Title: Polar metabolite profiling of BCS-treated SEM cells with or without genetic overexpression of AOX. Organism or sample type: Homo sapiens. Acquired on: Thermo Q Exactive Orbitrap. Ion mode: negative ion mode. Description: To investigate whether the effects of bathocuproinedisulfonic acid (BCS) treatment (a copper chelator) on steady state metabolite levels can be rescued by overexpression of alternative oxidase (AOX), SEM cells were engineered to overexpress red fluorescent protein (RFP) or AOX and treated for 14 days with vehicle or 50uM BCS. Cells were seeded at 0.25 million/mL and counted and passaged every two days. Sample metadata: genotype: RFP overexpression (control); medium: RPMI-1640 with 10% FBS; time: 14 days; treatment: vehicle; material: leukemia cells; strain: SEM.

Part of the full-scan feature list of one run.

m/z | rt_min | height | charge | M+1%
209.003 | 3.56 | 5.1e5 | - | -
844.899 | 3.56 | 4.2e5 | - | -
141.955 | 3.56 | 3.7e5 | - | -
94.996 | 3.56 | 3.4e5 | - | -
335.947 | 3.56 | 2.5e5 | - | -
76.970 | 3.56 | 2.4e5 | - | -
74.991 | 3.56 | 2.1e5 | - | -
185.028 | 3.56 | 2.0e5 | - | -
154.015 | 3.56 | 1.3e5 | - | -
426.891 | 3.58 | 6.1e5 | - | -
143.108 | 3.59 | 1.1e6 | - | -
430.929 | 3.59 | 1.0e6 | - | -
302.966 | 3.59 | 4.2e5 | - | -
122.994 | 3.59 | 3.8e5 | - | -
148.023 | 3.59 | 2.4e5 | - | -
153.039 | 3.59 | 1.9e5 | - | -
341.957 | 3.59 | 1.0e5 | - | -
308.960 | 3.61 | 1.4e5 | - | -
293.967 | 3.61 | 1.2e6 | - | -
274.984 | 3.61 | 9.9e5 | - | -
190.970 | 3.61 | 4.5e5 | - | -
155.963 | 3.61 | 4.2e5 | - | -
106.736 | 3.61 | 3.6e5 | - | -
139.963 | 3.61 | 3.5e5 | - | -
191.020 | 3.61 | 3.0e5 | - | -
290.957 | 3.61 | 2.9e5 | - | -
264.160 | 3.61 | 2.4e5 | - | -
230.962 | 3.61 | 1.9e5 | - | -
98.025 | 3.61 | 1.6e5 | - | -
256.973 | 3.61 | 1.3e5 | - | -
261.958 | 3.64 | 7.5e5 | - | -
212.965 | 3.64 | 4.7e5 | - | -
430.940 | 3.64 | 3.8e5 | - | -
426.710 | 3.64 | 3.5e5 | - | -
154.996 | 3.64 | 2.4e5 | - | -
88.004 | 3.64 | 2.0e5 | - | -
172.954 | 3.64 | 1.9e5 | - | -
261.149 | 3.64 | 1.5e5 | - | -
426.998 | 3.66 | 8.0e5 | - | -
295.964 | 3.66 | 1.8e5 | - | -
153.988 | 3.66 | 5.3e5 | - | -
73.029 | 3.66 | 5.1e5 | - | -
150.986 | 3.66 | 4.8e5 | - | -
130.023 | 3.66 | 4.0e5 | - | -
186.965 | 3.66 | 3.9e5 | - | -
92.014 | 3.66 | 2.9e5 | - | -
152.939 | 3.66 | 2.5e5 | - | -
293.952 | 3.66 | 2.4e5 | - | -
113.960 | 3.66 | 2.3e5 | - | -
169.008 | 3.66 | 2.0e5 | - | -
431.933 | 3.68 | 2.0e5 | - | -
294.960 | 3.68 | 1.3e6 | - | -
322.981 | 3.68 | 2.8e5 | - | -
278.983 | 3.68 | 2.2e5 | - | -
383.950 | 3.70 | 3.3e5 | - | -
111.009 | 3.71 | 1.1e6 | - | -
101.024 | 3.71 | 9.7e5 | - | -
106.996 | 3.71 | 8.9e5 | - | -
99.009 | 3.71 | 8.6e5 | - | -
258.019 | 3.73 | 4.9e5 | - | -
427.176 | 3.73 | 2.8e5 | - | -
384.944 | 3.73 | 4.3e5 | - | -
144.959 | 3.73 | 4.1e5 | - | -
108.995 | 3.73 | 3.3e5 | - | -
136.004 | 3.76 | 1.0e6 | - | -
200.956 | 3.76 | 9.8e5 | - | -
127.971 | 3.76 | 6.0e5 | - | -
164.018 | 3.76 | 4.7e5 | - | -
229.999 | 3.76 | 2.6e5 | - | -
824.911 | 3.78 | 1.1e6 | - | -
156.966 | 3.78 | 6.2e5 | - | -
197.977 | 3.78 | 6.2e5 | - | -
241.974 | 3.78 | 2.9e5 | - | -
114.968 | 3.81 | 1.1e6 | - | -
87.996 | 3.81 | 6.3e5 | - | -
812.923 | 3.83 | 1.0e6 | - | -
230.947 | 3.83 | 1.0e6 | - | -
416.946 | 3.83 | 5.7e5 | - | -
153.988 | 3.86 | 1.0e6 | - | -
364.992 | 3.86 | 5.3e5 | - | -
185.960 | 3.88 | 1.0e6 | - | -
173.007 | 3.88 | 6.5e5 | - | -
151.994 | 3.88 | 5.5e5 | - | -
394.742 | 3.90 | 1.1e6 | - | -
257.864 | 3.90 | 9.7e5 | - | -
306.967 | 3.90 | 1.2e6 | - | -
229.016 | 3.90 | 1.0e6 | - | -
200.013 | 3.90 | 6.8e5 | - | -
307.128 | 3.92 | 4.2e5 | - | -
87.996 | 3.93 | 1.2e6 | - | -
139.030 | 3.93 | 4.8e5 | - | -
243.988 | 3.95 | 3.9e5 | - | -
812.923 | 3.95 | 1.1e6 | - | -
243.985 | 3.95 | 1.1e6 | - | -
139.023 | 3.95 | 9.2e5 | - | -
188.984 | 3.95 | 6.0e5 | - | -
364.992 | 3.97 | 4.3e5 | - | -
168.046 | 3.98 | 1.0e6 | - | -
198.986 | 3.98 | 7.8e5 | - | -
258.026 | 4.00 | 5.8e5 | - | -
260.013 | 4.02 | 5.2e5 | - | -
153.007 | 4.03 | 1.1e6 | - | -
229.016 | 4.03 | 9.9e5 | - | -
138.942 | 4.03 | 7.1e5 | - | -
246.985 | 4.03 | 4.8e5 | - | -
395.925 | 4.07 | 8.3e5 | - | -
188.984 | 4.08 | 9.8e5 | - | -
353.975 | 4.08 | 7.5e5 | - | -
229.999 | 4.09 | 5.7e5 | - | -
246.985 | 4.12 | 4.9e5 | - | -
241.974 | 4.15 | 8.3e5 | - | -
459.912 | 4.15 | 8.1e5 | - | -
155.976 | 4.20 | 1.1e6 | - | -
88.107 | 4.22 | 9.8e5 | - | -
94.981 | 4.22 | 9.3e5 | - | -
364.992 | 4.22 | 8.9e5 | - | -
151.994 | 4.22 | 7.8e5 | - | -
335.016 | 4.25 | 1.1e6 | - | -
138.942 | 4.27 | 9.8e5 | - | -
175.486 | 4.27 | 8.9e5 | - | -
303.957 | 4.29 | 6.1e5 | - | -
176.984 | 4.30 | 1.1e6 | - | -
189.979 | 4.32 | 1.3e6 | - | -
214.995 | 4.32 | 1.2e6 | - | -
154.993 | 4.32 | 1.1e6 | - | -
307.015 | 4.34 | 1.0e6 | - | -
257.936 | 4.36 | 1.2e6 | - | -
149.997 | 4.37 | 1.0e6 | - | -
246.985 | 4.37 | 1.0e6 | - | -
164.018 | 4.39 | 1.0e6 | - | -
140.990 | 4.39 | 1.0e6 | - | -
198.986 | 4.39 | 1.0e6 | - | -
159.985 | 4.39 | 8.1e5 | - | -
305.978 | 4.42 | 1.1e6 | - | -
108.003 | 4.42 | 9.1e5 | - | -
350.953 | 4.44 | 5.9e5 | - | -
139.029 | 4.44 | 1.2e6 | - | -
399.966 | 4.46 | 7.8e5 | - | -
129.019 | 4.47 | 1.1e6 | - | -
229.016 | 4.47 | 1.0e6 | - | -
201.996 | 4.47 | 1.0e6 | - | -
197.006 | 4.47 | 9.4e5 | - | -
263.973 | 4.51 | 5.8e5 | - | -
228.008 | 4.51 | 1.2e6 | - | -
278.983 | 4.54 | 1.2e6 | - | -
305.978 | 4.56 | 1.1e6 | - | -
164.018 | 4.59 | 7.9e5 | - | -
246.985 | 4.61 | 8.6e5 | - | -
123.009 | 4.61 | 9.5e5 | - | -
129.019 | 4.61 | 8.9e5 | - | -
198.986 | 4.64 | 1.2e6 | - | -
200.983 | 4.64 | 1.1e6 | - | -
260.013 | 4.66 | 8.3e5 | - | -
199.991 | 4.66 | 1.3e6 | - | -
142.963 | 4.69 | 1.2e6 | - | -
273.984 | 4.69 | 1.1e6 | - | -
260.968 | 4.69 | 1.1e6 | - | -
353.975 | 4.71 | 1.1e6 | - | -
275.013 | 4.73 | 6.8e5 | - | -
259.949 | 4.75 | 5.5e5 | - | -
167.988 | 4.78 | 1.0e6 | - | -
78.905 | 4.83 | 1.2e6 | - | -
241.974 | 4.86 | 9.7e5 | - | -
350.953 | 4.90 | 8.1e5 | - | -
303.957 | 4.90 | 7.4e5 | - | -
258.101 | 4.90 | 1.2e6 | - | -
155.976 | 4.90 | 1.1e6 | - | -
292.964 | 4.93 | 1.1e6 | - | -
188.984 | 4.95 | 1.2e6 | - | -
88.218 | 4.95 | 9.2e5 | - | -
258.026 | 4.97 | 1.1e6 | - | -
155.976 | 5.03 | 1.2e6 | - | -
286.971 | 5.03 | 1.1e6 | - | -
351.011 | 5.08 | 9.6e5 | - | -
259.949 | 5.12 | 5.9e5 | - | -
228.997 | 5.12 | 1.2e6 | - | -
399.960 | 5.14 | 9.8e5 | - | -
303.957 | 5.17 | 8.4e5 | - | -
307.128 | 5.25 | 1.1e6 | - | -
350.953 | 5.39 | 7.6e5 | - | -
88.218 | 5.42 | 1.0e6 | - | -
353.974 | 5.44 | 9.6e5 | - | -
260.013 | 5.46 | 8.4e5 | - | -
278.997 | 5.51 | 9.5e5 | - | -
201.996 | 5.54 | 1.1e6 | - | -
243.989 | 5.54 | 1.0e6 | - | -
241.974 | 5.56 | 1.2e6 | - | -
396.175 | 5.56 | 1.1e6 | - | -
139.029 | 5.59 | 1.1e6 | - | -
197.737 | 5.61 | 9.3e5 | - | -
350.953 | 5.63 | 8.7e5 | - | -
198.985 | 5.64 | 1.1e6 | - | -
140.990 | 5.64 | 9.1e5 | - | -
306.843 | 5.68 | 1.0e6 | - | -
138.943 | 5.68 | 1.2e6 | - | -
353.974 | 5.68 | 1.1e6 | - | -
235.977 | 5.70 | 1.0e6 | - | -
120.999 | 5.71 | 1.3e6 | - | -
168.045 | 5.73 | 1.1e6 | - | -
258.875 | 5.73 | 6.4e5 | - | -
